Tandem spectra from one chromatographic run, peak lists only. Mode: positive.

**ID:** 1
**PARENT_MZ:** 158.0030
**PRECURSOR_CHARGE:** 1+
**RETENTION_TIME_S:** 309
# M/Z height
78.998 11
97.008 41
106.992 25
112.112 4
125.003 100
140.107 4
148.018 6
END

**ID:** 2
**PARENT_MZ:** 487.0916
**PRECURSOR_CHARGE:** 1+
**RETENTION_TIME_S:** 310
# M/Z height
94.065 3
122.060 5
123.068 3
185.052 13
198.060 4
289.066 3
292.088 6
302.073 7
304.089 76
306.105 5
316.089 13
320.084 28
334.099 4
335.107 3
366.071 16
487.091 100
END

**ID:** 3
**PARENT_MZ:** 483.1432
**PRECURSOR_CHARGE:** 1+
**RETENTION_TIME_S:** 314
# M/Z height
107.049 46
109.053 7
142.032 38
151.063 3
154.032 11
166.032 4
184.043 100
196.043 10
290.084 48
346.010 3
360.075 23
466.116 15
483.137 6
END

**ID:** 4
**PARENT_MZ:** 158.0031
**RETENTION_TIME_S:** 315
# M/Z height
78.998 12
97.008 40
106.992 24
112.112 3
125.003 100
140.107 3
141.091 4
148.018 8
END

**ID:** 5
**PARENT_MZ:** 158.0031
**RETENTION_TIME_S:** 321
# M/Z height
78.998 11
97.008 45
106.992 26
112.112 4
120.024 3
125.003 100
130.008 3
148.018 8
END

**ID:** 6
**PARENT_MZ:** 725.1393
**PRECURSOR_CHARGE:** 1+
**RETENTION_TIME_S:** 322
# M/Z height
94.066 4
122.060 4
123.068 3
185.052 10
198.061 4
289.065 4
292.089 6
302.073 7
304.089 95
306.105 5
316.089 14
320.084 32
334.099 3
335.108 5
366.072 4
725.139 100
END

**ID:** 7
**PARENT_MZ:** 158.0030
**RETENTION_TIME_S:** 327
# M/Z height
78.998 13
97.008 42
106.992 25
112.076 3
112.112 5
120.024 3
125.003 100
130.008 4
148.018 10
END

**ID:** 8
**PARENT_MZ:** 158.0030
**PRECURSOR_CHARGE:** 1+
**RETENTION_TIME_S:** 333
# M/Z height
78.998 11
97.008 43
106.992 26
112.076 4
112.112 4
120.024 4
125.003 100
130.008 4
148.018 11
END

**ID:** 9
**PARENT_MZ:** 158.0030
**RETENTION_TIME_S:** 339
# M/Z height
78.998 11
97.008 39
106.992 25
112.112 4
120.024 4
125.003 100
130.008 4
148.019 11
END

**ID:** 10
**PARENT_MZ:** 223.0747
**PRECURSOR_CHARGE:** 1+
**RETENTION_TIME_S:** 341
# M/Z height
69.045 31
93.070 63
95.050 30
96.950 32
101.976 28
107.086 36
121.101 43
155.975 93
159.968 35
177.957 78
181.085 72
190.125 32
200.972 100
205.123 35
END

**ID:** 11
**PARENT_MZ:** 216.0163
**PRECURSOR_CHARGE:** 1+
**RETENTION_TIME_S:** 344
# M/Z height
137.016 2
138.055 3
151.939 2
153.079 2
165.012 17
166.019 35
170.117 3
198.112 2
198.149 2
216.016 100
END

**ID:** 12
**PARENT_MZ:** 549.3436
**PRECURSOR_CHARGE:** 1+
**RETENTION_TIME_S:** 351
# M/Z height
136.112 3
164.070 3
225.138 4
226.147 4
227.153 8
241.170 5
271.143 7
285.160 6
299.175 54
300.183 93
424.260 5
425.268 3
549.343 100
END

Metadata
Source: Homo sapiens
Study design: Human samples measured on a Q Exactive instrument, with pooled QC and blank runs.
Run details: method: Q Exactive
Title: data grenoble-08-06-2020-blabla
